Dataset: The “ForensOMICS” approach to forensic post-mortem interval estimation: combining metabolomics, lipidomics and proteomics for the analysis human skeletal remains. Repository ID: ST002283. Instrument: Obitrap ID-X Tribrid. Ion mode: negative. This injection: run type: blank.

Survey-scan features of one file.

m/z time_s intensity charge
370.159 628 2.2e4 -
989.697 629 2.8e4 -
827.509 629 2.1e4 -
935.575 629 2.0e4 -
832.654 629 2.7e4 -
559.306 629 2.4e4 -
523.236 629 2.3e4 -
982.677 629 2.2e4 -
775.486 629 2.2e4 -
735.543 629 2.1e4 -
651.368 629 2.1e4 -
561.302 629 2.1e4 -
946.612 629 3.1e4 -
949.591 629 2.6e4 -
607.324 630 2.2e4 -
981.758 630 2.1e4 -
904.568 630 3.2e4 -
644.380 630 2.8e4 -
1033.684 630 2.7e4 -
1104.876 630 2.6e4 -
589.899 630 2.5e4 -
703.444 630 2.0e4 -
633.342 630 2.4e4 -
789.476 631 2.5e4 -
676.394 631 2.3e4 -
685.340 631 2.2e4 -
718.568 631 2.5e4 -
1050.799 631 3.2e4 -
359.261 631 2.5e4 -
951.588 631 2.2e4 -
511.883 631 2.1e4 -
678.552 631 2.2e4 -
897.653 631 2.0e4 -
1147.716 631 2.7e4 -
748.599 631 2.0e4 -
1150.877 632 2.4e4 -
454.847 632 2.3e4 -
608.319 632 2.2e4 -
564.818 632 2.2e4 -
1069.732 632 2.2e4 -
